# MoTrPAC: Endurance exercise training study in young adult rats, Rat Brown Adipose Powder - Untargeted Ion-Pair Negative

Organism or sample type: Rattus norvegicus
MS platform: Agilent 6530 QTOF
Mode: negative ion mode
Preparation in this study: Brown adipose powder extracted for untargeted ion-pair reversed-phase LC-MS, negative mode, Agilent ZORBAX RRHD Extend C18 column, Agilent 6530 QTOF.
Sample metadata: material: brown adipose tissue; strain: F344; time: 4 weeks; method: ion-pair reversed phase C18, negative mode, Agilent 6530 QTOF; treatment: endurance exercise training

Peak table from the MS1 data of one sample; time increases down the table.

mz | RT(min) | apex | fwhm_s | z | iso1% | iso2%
454.908 | 2.01 | 2.3e3 | 9 | - | - | -
475.972 | 2.01 | 2.3e3 | 27 | - | - | -
560.989 | 2.01 | 2.3e3 | 12 | - | - | -
252.969 | 2.01 | 2.0e3 | 16 | - | - | -
538.938 | 2.01 | 2.0e3 | 7 | - | - | -
392.965 | 2.03 | 8.0e3 | 20 | - | - | -
387.027 | 2.03 | 5.4e3 | 21 | - | - | -
562.988 | 2.03 | 4.6e3 | 19 | - | - | -
492.952 | 2.03 | 3.7e3 | 18 | - | - | -
576.946 | 2.03 | 3.4e3 | 10 | - | - | -
720.976 | 2.03 | 3.4e3 | 18 | - | - | -
614.924 | 2.03 | 3.3e3 | 16 | 1 | 40 | 91
534.919 | 2.03 | 3.0e3 | 17 | - | - | -
450.921 | 2.03 | 2.7e3 | 18 | - | - | -
680.960 | 2.03 | 2.6e3 | 15 | - | - | -
374.926 | 2.03 | 2.6e3 | 17 | - | - | -
452.920 | 2.03 | 2.5e3 | 15 | - | - | -
223.020 | 2.03 | 2.5e3 | 35 | - | - | -
552.888 | 2.03 | 2.4e3 | 19 | - | - | -
512.931 | 2.03 | 2.4e3 | 17 | - | - | -
696.929 | 2.03 | 2.2e3 | 8 | - | - | -
632.892 | 2.03 | 2.1e3 | 15 | - | - | -
618.914 | 2.03 | 2.0e3 | 11 | - | - | -
397.003 | 2.05 | 6.8e3 | 10 | - | - | -
545.016 | 2.05 | 5.7e3 | 17 | - | - | -
656.953 | 2.05 | 4.0e3 | 18 | - | - | -
394.962 | 2.05 | 3.8e3 | 19 | - | - | -
332.975 | 2.05 | 3.7e3 | 11 | - | - | -
490.964 | 2.05 | 3.6e3 | 10 | - | - | -
315.002 | 2.05 | 3.2e3 | 10 | - | - | -
296.900 | 2.05 | 3.2e3 | 16 | - | - | -
632.956 | 2.05 | 3.2e3 | 20 | - | - | -
321.020 | 2.05 | 3.2e3 | 12 | - | - | -
627.018 | 2.05 | 3.1e3 | 18 | - | - | -
572.963 | 2.05 | 3.1e3 | 8 | - | - | -
496.972 | 2.05 | 3.1e3 | 6 | - | - | -
587.002 | 2.05 | 3.0e3 | 20 | - | - | -
564.986 | 2.05 | 2.7e3 | 27 | 1 | 58 | -
796.959 | 2.05 | 2.6e3 | 15 | - | - | -
732.931 | 2.05 | 2.5e3 | 19 | - | - | -
674.939 | 2.05 | 2.5e3 | 19 | - | - | -
614.987 | 2.05 | 2.2e3 | 18 | - | - | -
396.876 | 2.05 | 2.2e3 | 16 | - | - | -
236.972 | 2.06 | 7.6e3 | 38 | - | - | -
316.979 | 2.06 | 7.5e3 | 28 | 1 | 21 | 48
416.977 | 2.06 | 6.5e3 | 16 | - | - | -
135.032 | 2.06 | 5.9e3 | 13 | - | - | -
498.983 | 2.06 | 5.6e3 | 17 | - | - | -
476.965 | 2.06 | 5.5e3 | 18 | - | - | -
305.024 | 2.06 | 4.7e3 | 20 | - | - | -
714.957 | 2.06 | 3.8e3 | 16 | - | - | -
414.977 | 2.06 | 3.4e3 | 8 | - | - | -
703.003 | 2.06 | 3.3e3 | 18 | - | - | -
293.021 | 2.06 | 3.2e3 | 11 | - | - | -
658.945 | 2.06 | 2.9e3 | 22 | - | - | -
368.922 | 2.06 | 2.5e3 | 11 | - | - | -
740.944 | 2.06 | 2.2e3 | 17 | - | - | -
610.909 | 2.06 | 2.1e3 | 15 | - | - | -
232.998 | 2.06 | 2.1e3 | 9 | - | - | -
412.935 | 2.06 | 2.1e3 | 28 | - | - | -
594.938 | 2.06 | 2.1e3 | 13 | - | - | -
621.001 | 2.08 | 5.2e3 | 17 | - | - | -
250.973 | 2.08 | 4.3e3 | 9 | - | - | -
640.970 | 2.08 | 3.4e3 | 18 | - | - | -
378.906 | 2.08 | 3.0e3 | 17 | - | - | -
300.010 | 2.08 | 2.5e3 | 21 | - | - | -
550.952 | 2.08 | 2.1e3 | 20 | - | - | -
410.941 | 2.10 | 3.1e3 | 18 | - | - | -
442.041 | 2.11 | 5.2e3 | 6 | - | - | -
460.013 | 2.11 | 2.4e3 | 10 | - | - | -
420.059 | 2.13 | 6.2e3 | 7 | - | - | -
378.010 | 2.13 | 3.3e3 | 10 | - | - | -
502.060 | 2.13 | 2.4e3 | 4 | - | - | -
524.046 | 2.13 | 2.3e3 | 8 | - | - | -
360.038 | 2.13 | 2.2e3 | 11 | - | - | -
338.057 | 2.15 | 8.0e3 | 11 | - | - | -
262.070 | 2.15 | 5.1e3 | 11 | - | - | -
284.052 | 2.15 | 2.2e3 | 10 | - | - | -
491.132 | 2.16 | 5.2e3 | 9 | 1 | 31 | -
356.029 | 2.16 | 3.1e3 | 10 | - | - | -
415.148 | 2.18 | 6.8e3 | 9 | - | - | -
568.224 | 2.18 | 3.7e3 | 7 | - | - | -
392.153 | 2.18 | 3.4e3 | 6 | - | - | -
473.062 | 2.18 | 2.5e3 | 13 | - | - | -
179.056 | 2.18 | 2.2e3 | 8 | - | - | -
405.105 | 2.18 | 2.2e3 | 6 | - | - | -
409.130 | 2.20 | 7.2e3 | 9 | 1 | 25 | -
480.202 | 2.20 | 6.3e3 | 7 | 1 | 32 | -
383.128 | 2.20 | 5.8e3 | 8 | - | - | -
339.163 | 2.20 | 4.2e3 | 7 | - | - | -
427.102 | 2.20 | 4.0e3 | 8 | - | - | -
536.211 | 2.20 | 3.8e3 | 7 | - | - | -
497.152 | 2.20 | 3.4e3 | 8 | - | - | -
612.197 | 2.20 | 3.3e3 | 6 | - | - | -
633.280 | 2.20 | 3.0e3 | 5 | - | - | -
354.084 | 2.20 | 2.9e3 | 10 | - | - | -
639.298 | 2.20 | 2.9e3 | 5 | - | - | -
342.173 | 2.20 | 2.7e3 | 7 | - | - | -
498.175 | 2.20 | 2.7e3 | 7 | - | - | -
644.209 | 2.20 | 2.6e3 | 7 | - | - | -
394.072 | 2.20 | 2.6e3 | 23 | - | - | -
509.105 | 2.20 | 2.5e3 | 8 | - | - | -
454.216 | 2.20 | 2.4e3 | 5 | - | - | -
449.081 | 2.20 | 2.1e3 | 8 | - | - | -
289.184 | 2.21 | 9.2e3 | 6 | - | - | -
486.221 | 2.21 | 5.9e3 | 7 | 1 | 24 | -
562.207 | 2.21 | 5.5e3 | 7 | - | - | -
189.097 | 2.21 | 5.3e3 | 9 | - | - | -
512.226 | 2.21 | 5.2e3 | 8 | 1 | 35 | -
429.099 | 2.21 | 3.3e3 | 8 | - | - | -
442.261 | 2.21 | 3.1e3 | 5 | - | - | -
492.241 | 2.21 | 2.7e3 | 6 | - | - | -
583.298 | 2.21 | 2.5e3 | 4 | - | - | -
683.265 | 2.21 | 2.4e3 | 5 | - | - | -
570.140 | 2.21 | 2.4e3 | 5 | - | - | -
500.168 | 2.21 | 2.2e3 | 6 | - | - | -
744.186 | 2.21 | 2.1e3 | 4 | - | - | -
379.119 | 2.21 | 2.1e3 | 5 | - | - | -
689.287 | 2.21 | 2.0e3 | 5 | - | - | -
551.141 | 2.21 | 1.9e3 | 8 | - | - | -
436.243 | 2.23 | 6.3e3 | 6 | - | - | -
304.103 | 2.23 | 5.5e3 | 9 | - | - | -
518.245 | 2.23 | 5.3e3 | 8 | - | - | -
308.046 | 2.23 | 3.3e3 | 20 | - | - | -
380.091 | 2.23 | 2.7e3 | 9 | - | - | -
386.108 | 2.23 | 2.5e3 | 10 | - | - | -
462.092 | 2.23 | 2.4e3 | 11 | - | - | -
535.107 | 2.23 | 2.3e3 | 6 | - | - | -
457.182 | 2.23 | 2.3e3 | 6 | - | - | -
688.181 | 2.23 | 2.3e3 | 9 | - | - | -
665.302 | 2.23 | 2.0e3 | 5 | - | - | -
533.166 | 2.23 | 2.0e3 | 10 | - | - | -
542.127 | 2.23 | 1.9e3 | 7 | - | - | -
236.004 | 2.25 | 3.5e3 | 13 | - | - | -
325.042 | 2.25 | 3.3e3 | 7 | - | - | -
573.135 | 2.25 | 2.4e3 | 9 | - | - | -
398.062 | 2.25 | 2.4e3 | 9 | - | - | -
634.062 | 2.28 | 2.9e3 | 17 | - | - | -
545.020 | 2.28 | 2.7e3 | 11 | - | - | -
621.007 | 2.28 | 2.6e3 | 4 | - | - | -
326.989 | 2.28 | 2.5e3 | 13 | - | - | -
467.046 | 2.28 | 2.4e3 | 21 | - | - | -
558.969 | 2.28 | 2.1e3 | 5 | - | - | -
534.086 | 2.30 | 6.9e3 | 25 | - | - | -
616.090 | 2.30 | 2.9e3 | 25 | - | - | -
232.869 | 2.30 | 2.5e3 | 8 | - | - | -
576.941 | 2.30 | 2.4e3 | 6 | - | - | -
434.951 | 2.30 | 2.3e3 | 5 | - | - | -
582.012 | 2.30 | 2.2e3 | 6 | - | - | -
449.978 | 2.30 | 2.2e3 | 7 | - | - | -
492.946 | 2.30 | 2.1e3 | 10 | - | - | -
427.995 | 2.30 | 2.0e3 | 18 | - | - | -
552.059 | 2.31 | 5.3e3 | 27 | - | - | -
588.028 | 2.31 | 3.0e3 | 13 | - | - | -
476.076 | 2.31 | 3.0e3 | 26 | - | - | -
540.107 | 2.31 | 2.8e3 | 24 | - | - | -
506.024 | 2.31 | 2.7e3 | 25 | - | - | -
630.042 | 2.31 | 2.5e3 | 30 | - | - | -
401.052 | 2.31 | 2.4e3 | 4 | - | - | -
692.079 | 2.31 | 2.3e3 | 9 | - | - | -
494.072 | 2.31 | 2.1e3 | 13 | - | - | -
570.049 | 2.31 | 2.1e3 | 5 | - | - | -
376.099 | 2.33 | 8.6e3 | 23 | - | - | -
458.103 | 2.33 | 5.7e3 | 25 | - | - | -
472.053 | 2.33 | 3.8e3 | 23 | - | - | -
781.121 | 2.33 | 2.5e3 | 20 | - | - | -
581.073 | 2.33 | 2.1e3 | 10 | - | - | -
787.138 | 2.33 | 2.1e3 | 9 | - | - | -
636.062 | 2.33 | 2.0e3 | 8 | - | - | -
541.129 | 2.35 | 1.0e4 | 10 | 1 | 23 | -
529.176 | 2.35 | 6.9e3 | 11 | - | - | -
623.133 | 2.35 | 5.7e3 | 12 | 1 | 34 | 60
446.067 | 2.35 | 4.4e3 | 25 | - | - | -
535.110 | 2.35 | 4.1e3 | 10 | - | - | -
390.050 | 2.35 | 4.1e3 | 23 | - | - | -
611.178 | 2.35 | 3.7e3 | 22 | - | - | -
110.025 | 2.35 | 3.4e3 | 13 | - | - | -
368.077 | 2.35 | 2.8e3 | 13 | - | - | -
641.122 | 2.35 | 2.3e3 | 9 | - | - | -
539.126 | 2.35 | 2.1e3 | 10 | - | - | -
371.189 | 2.36 | 8.0e3 | 9 | - | - | -
218.111 | 2.36 | 5.6e3 | 20 | - | - | -
303.944 | 2.36 | 4.7e3 | 9 | - | - | -
464.037 | 2.36 | 4.3e3 | 24 | 1 | 36 | 47
517.139 | 2.36 | 3.9e3 | 17 | - | - | -
682.255 | 2.36 | 3.6e3 | 9 | - | - | -
723.225 | 2.36 | 3.1e3 | 6 | - | - | -
776.211 | 2.36 | 3.0e3 | 7 | - | - | -
700.229 | 2.36 | 2.9e3 | 7 | - | - | -
371.083 | 2.36 | 2.8e3 | 17 | - | - | -
629.154 | 2.36 | 2.6e3 | 20 | - | - | -
549.146 | 2.36 | 2.5e3 | 18 | - | - | -
652.152 | 2.36 | 2.4e3 | 7 | - | - | -
692.098 | 2.36 | 2.1e3 | 6 | - | - | -
665.304 | 2.38 | 9.0e3 | 7 | - | - | -
136.108 | 2.38 | 8.7e3 | 9 | - | - | -
600.250 | 2.38 | 8.3e3 | 9 | - | - | -
612.203 | 2.38 | 8.1e3 | 8 | 1 | 33 | 46
595.339 | 2.38 | 7.3e3 | 7 | - | - | -
423.084 | 2.38 | 7.0e3 | 9 | 1 | 26 | -
536.219 | 2.38 | 7.0e3 | 8 | 1 | 25 | 52
742.396 | 2.38 | 6.0e3 | 6 | 1 | 32 | -
465.146 | 2.38 | 5.9e3 | 9 | - | - | -
115.921 | 2.38 | 5.4e3 | 14 | - | - | -
689.296 | 2.38 | 5.2e3 | 6 | - | - | -
618.223 | 2.38 | 4.8e3 | 8 | 1 | 39 | 47
676.234 | 2.38 | 4.6e3 | 10 | - | - | -
118.929 | 2.38 | 4.4e3 | 16 | - | - | -
677.342 | 2.38 | 4.4e3 | 8 | - | - | -
310.151 | 2.38 | 4.4e3 | 8 | - | - | -
246.028 | 2.38 | 4.2e3 | 20 | - | - | -
606.272 | 2.38 | 4.0e3 | 7 | - | - | -
754.348 | 2.38 | 3.8e3 | 5 | - | - | -
753.327 | 2.38 | 3.7e3 | 6 | - | - | -
760.369 | 2.38 | 3.4e3 | 6 | - | - | -
448.281 | 2.38 | 3.4e3 | 5 | - | - | -
456.213 | 2.38 | 3.4e3 | 5 | - | - | -
670.215 | 2.38 | 3.2e3 | 8 | - | - | -
601.357 | 2.38 | 3.1e3 | 5 | - | - | -
613.313 | 2.38 | 3.1e3 | 5 | - | - | -
824.400 | 2.38 | 3.1e3 | 6 | - | - | -
729.239 | 2.38 | 3.0e3 | 7 | - | - | -
818.381 | 2.38 | 3.0e3 | 6 | - | - | -
295.205 | 2.38 | 3.0e3 | 7 | - | - | -
111.021 | 2.38 | 2.9e3 | 13 | - | - | -
659.286 | 2.38 | 2.8e3 | 5 | - | - | -
131.916 | 2.38 | 2.7e3 | 16 | - | - | -
460.129 | 2.38 | 2.7e3 | 8 | - | - | -
625.204 | 2.38 | 2.6e3 | 9 | - | - | -
460.235 | 2.38 | 2.6e3 | 6 | - | - | -
741.286 | 2.38 | 2.5e3 | 6 | - | - | -
535.202 | 2.38 | 2.5e3 | 14 | - | - | -
853.305 | 2.38 | 2.4e3 | 5 | - | - | -
747.213 | 2.38 | 2.3e3 | 7 | - | - | -
542.238 | 2.38 | 2.2e3 | 6 | - | - | -
361.999 | 2.38 | 2.0e3 | 14 | - | - | -
571.155 | 2.38 | 2.0e3 | 7 | - | - | -
594.230 | 2.40 | 1.0e4 | 8 | 1 | 28 | -
380.177 | 2.40 | 1.0e4 | 8 | - | - | -
396.139 | 2.40 | 9.7e3 | 10 | 1 | 27 | -
530.198 | 2.40 | 9.4e3 | 8 | 1 | 31 | 42
671.323 | 2.40 | 8.0e3 | 7 | 1 | 32 | -
454.217 | 2.40 | 7.9e3 | 7 | - | - | -
601.270 | 2.40 | 7.9e3 | 6 | 1 | 27 | 59
215.065 | 2.40 | 7.7e3 | 9 | - | - | -
132.924 | 2.40 | 7.6e3 | 15 | - | - | -
524.265 | 2.40 | 7.4e3 | 7 | - | - | -
607.293 | 2.40 | 7.4e3 | 6 | 1 | 32 | 44
417.066 | 2.40 | 6.8e3 | 10 | - | - | -
683.276 | 2.40 | 6.5e3 | 7 | 1 | 30 | 52
736.377 | 2.40 | 6.0e3 | 5 | 1 | 30 | -
383.143 | 2.40 | 5.8e3 | 8 | 1 | 42 | 45
694.207 | 2.40 | 5.7e3 | 10 | 1 | 33 | 50
588.114 | 2.40 | 5.7e3 | 7 | 1 | 47 | 62
605.160 | 2.40 | 5.3e3 | 21 | - | - | -
277.084 | 2.40 | 5.2e3 | 8 | - | - | -
576.161 | 2.40 | 5.1e3 | 9 | 1 | 43 | -
747.307 | 2.40 | 4.7e3 | 7 | - | - | -
461.123 | 2.40 | 4.6e3 | 9 | - | - | -
570.143 | 2.40 | 4.5e3 | 8 | - | - | -
748.416 | 2.40 | 4.3e3 | 5 | - | - | -
594.135 | 2.40 | 4.0e3 | 7 | - | - | -
547.148 | 2.40 | 4.0e3 | 11 | - | - | -
599.142 | 2.40 | 3.7e3 | 12 | - | - | -
836.351 | 2.40 | 3.5e3 | 6 | - | - | -
499.069 | 2.40 | 3.4e3 | 15 | - | - | -
588.212 | 2.40 | 3.2e3 | 7 | - | - | -
842.372 | 2.40 | 3.1e3 | 5 | - | - | -
430.079 | 2.40 | 3.0e3 | 12 | - | - | -
288.180 | 2.40 | 3.0e3 | 7 | - | - | -
402.159 | 2.40 | 2.7e3 | 10 | - | - | -
758.238 | 2.40 | 2.6e3 | 12 | - | - | -
533.203 | 2.40 | 2.6e3 | 4 | - | - | -
317.102 | 2.40 | 2.5e3 | 7 | - | - | -
435.240 | 2.40 | 2.5e3 | 5 | - | - | -
441.258 | 2.40 | 2.5e3 | 5 | - | - | -
918.356 | 2.40 | 2.4e3 | 4 | - | - | -
456.121 | 2.40 | 2.4e3 | 9 | - | - | -
555.235 | 2.40 | 2.3e3 | 5 | - | - | -
788.162 | 2.40 | 2.3e3 | 7 | - | - | -
604.080 | 2.40 | 2.3e3 | 5 | - | - | -
537.111 | 2.40 | 2.2e3 | 6 | - | - | -
702.293 | 2.40 | 2.2e3 | 6 | - | - | -
895.474 | 2.40 | 2.2e3 | 4 | - | - | -
695.313 | 2.40 | 2.2e3 | 4 | - | - | -
690.185 | 2.40 | 2.1e3 | 7 | - | - | -
452.207 | 2.40 | 2.0e3 | 5 | - | - | -
600.153 | 2.40 | 2.0e3 | 7 | - | - | -
567.190 | 2.40 | 2.0e3 | 7 | - | - | -
179.057 | 2.40 | 2.0e3 | 6 | - | - | -
594.335 | 2.40 | 2.0e3 | 4 | - | - | -
718.222 | 2.40 | 2.0e3 | 8 | - | - | -
538.120 | 2.40 | 1.9e3 | 9 | - | - | -
99.926 | 2.41 | 9.8e3 | 20 | - | - | -
270.005 | 2.41 | 7.3e3 | 8 | - | - | -
114.935 | 2.41 | 5.5e3 | 16 | - | - | -
765.278 | 2.41 | 4.9e3 | 8 | 1 | 36 | 49
617.114 | 2.41 | 4.5e3 | 12 | - | - | -
543.127 | 2.41 | 3.6e3 | 12 | 1 | 56 | -
549.216 | 2.41 | 3.5e3 | 8 | - | - | -
505.086 | 2.41 | 3.4e3 | 12 | 1 | 41 | -
688.186 | 2.41 | 3.2e3 | 11 | - | - | -
770.190 | 2.41 | 3.1e3 | 10 | - | - | -
561.171 | 2.41 | 2.8e3 | 8 | - | - | -
771.299 | 2.41 | 2.7e3 | 8 | - | - | -
847.283 | 2.41 | 2.7e3 | 7 | - | - | -
312.070 | 2.41 | 2.4e3 | 12 | - | - | -
188.047 | 2.41 | 2.3e3 | 5 | - | - | -
524.159 | 2.41 | 2.3e3 | 21 | - | - | -
539.021 | 2.41 | 2.3e3 | 4 | - | - | -
691.293 | 2.41 | 2.2e3 | 4 | - | - | -
582.179 | 2.41 | 2.2e3 | 6 | - | - | -
432.032 | 2.41 | 2.1e3 | 7 | - | - | -
717.091 | 2.41 | 2.1e3 | 13 | - | - | -
388.053 | 2.43 | 9.2e3 | 22 | 1 | 24 | -
453.194 | 2.43 | 4.8e3 | 10 | - | - | -
517.042 | 2.43 | 4.1e3 | 9 | 1 | 46 | 61
705.135 | 2.43 | 3.2e3 | 20 | - | - | -
467.143 | 2.43 | 2.7e3 | 8 | - | - | -
472.125 | 2.43 | 2.6e3 | 14 | - | - | -
681.145 | 2.43 | 2.5e3 | 20 | - | - | -
345.992 | 2.43 | 2.5e3 | 25 | - | - | -
658.164 | 2.43 | 2.2e3 | 7 | - | - | -
643.173 | 2.43 | 2.2e3 | 8 | - | - | -
670.117 | 2.43 | 2.2e3 | 9 | - | - | -
303.045 | 2.43 | 2.2e3 | 12 | - | - | -
457.124 | 2.43 | 2.0e3 | 7 | - | - | -
512.081 | 2.43 | 2.0e3 | 11 | - | - | -
521.055 | 2.43 | 2.0e3 | 10 | - | - | -
470.056 | 2.45 | 8.7e3 | 23 | 1 | 25 | -
360.999 | 2.45 | 8.4e3 | 16 | - | - | -
699.117 | 2.45 | 3.7e3 | 20 | 1 | 42 | 66
487.133 | 2.45 | 3.2e3 | 11 | - | - | -
478.142 | 2.45 | 2.9e3 | 12 | - | - | -
213.094 | 2.45 | 2.6e3 | 10 | - | - | -
523.058 | 2.45 | 2.5e3 | 20 | - | - | -
565.148 | 2.45 | 2.5e3 | 10 | - | - | -
352.010 | 2.45 | 2.4e3 | 13 | - | - | -
752.220 | 2.45 | 2.2e3 | 8 | - | - | -
564.017 | 2.45 | 2.2e3 | 24 | - | - | -
619.112 | 2.45 | 2.2e3 | 22 | - | - | -
659.099 | 2.45 | 2.1e3 | 12 | - | - | -
599.046 | 2.45 | 2.1e3 | 8 | - | - | -
325.065 | 2.46 | 7.9e3 | 17 | - | - | -
546.041 | 2.46 | 6.3e3 | 21 | - | - | -
628.044 | 2.46 | 5.0e3 | 11 | - | - | -
100.934 | 2.46 | 4.5e3 | 17 | - | - | -
610.075 | 2.46 | 3.0e3 | 8 | - | - | -
548.039 | 2.46 | 2.7e3 | 21 | - | - | -
467.950 | 2.46 | 2.6e3 | 5 | - | - | -
687.162 | 2.46 | 2.6e3 | 18 | - | - | -
453.085 | 2.46 | 2.6e3 | 22 | - | - | -
646.026 | 2.46 | 2.4e3 | 20 | - | - | -
131.945 | 2.46 | 2.3e3 | 16 | - | - | -
385.947 | 2.46 | 2.1e3 | 24 | - | - | -
681.980 | 2.46 | 1.9e3 | 12 | - | - | -
359.004 | 2.48 | 8.6e3 | 16 | - | - | -
528.069 | 2.48 | 4.0e3 | 25 | - | - | -
710.045 | 2.48 | 3.5e3 | 9 | - | - | -
401.052 | 2.48 | 3.1e3 | 9 | - | - | -
554.057 | 2.48 | 2.7e3 | 25 | - | - | -
664.008 | 2.48 | 2.4e3 | 10 | - | - | -
570.053 | 2.48 | 2.3e3 | 7 | - | - | -
407.068 | 2.48 | 2.2e3 | 7 | - | - | -
412.069 | 2.48 | 2.2e3 | 4 | - | - | -
488.051 | 2.48 | 2.1e3 | 10 | - | - | -
455.996 | 2.48 | 2.0e3 | 12 | - | - | -
441.006 | 2.50 | 3.8e3 | 11 | - | - | -
588.026 | 2.50 | 2.6e3 | 14 | - | - | -
505.035 | 2.50 | 2.2e3 | 4 | - | - | -
494.072 | 2.50 | 2.2e3 | 10 | - | - | -
458.928 | 2.50 | 2.1e3 | 13 | - | - | -
523.005 | 2.50 | 2.1e3 | 5 | - | - | -
423.031 | 2.51 | 3.2e3 | 5 | - | - | -
621.000 | 2.53 | 3.7e3 | 14 | - | - | -
249.979 | 2.53 | 2.7e3 | 26 | - | - | -
680.959 | 2.53 | 2.5e3 | 15 | - | - | -
532.978 | 2.53 | 2.3e3 | 12 | - | - | -
531.982 | 2.53 | 2.2e3 | 12 | - | - | -
543.935 | 2.53 | 2.2e3 | 13 | - | - | -
572.944 | 2.53 | 2.0e3 | 10 | - | - | -
670.033 | 2.53 | 2.0e3 | 7 | - | - | -
545.016 | 2.55 | 4.2e3 | 15 | - | - | -
387.027 | 2.55 | 3.3e3 | 18 | - | - | -
218.007 | 2.55 | 2.8e3 | 17 | - | - | -
614.984 | 2.55 | 2.6e3 | 12 | - | - | -
435.965 | 2.55 | 2.3e3 | 24 | - | - | -
582.003 | 2.55 | 2.0e3 | 9 | - | - | -
556.971 | 2.56 | 9.6e3 | 18 | 1 | 21 | -
456.996 | 2.56 | 7.2e3 | 16 | - | - | -
538.998 | 2.56 | 6.4e3 | 17 | - | - | -
416.979 | 2.56 | 4.5e3 | 18 | - | - | -
305.023 | 2.56 | 4.5e3 | 17 | - | - | -
510.935 | 2.56 | 4.1e3 | 17 | - | - | -
656.952 | 2.56 | 3.9e3 | 14 | - | - | -
580.984 | 2.56 | 3.8e3 | 13 | - | - | -
505.003 | 2.56 | 3.7e3 | 17 | - | - | -
644.988 | 2.56 | 2.3e3 | 11 | - | - | -
234.866 | 2.56 | 2.3e3 | 18 | - | - | -
740.944 | 2.56 | 2.3e3 | 8 | - | - | -
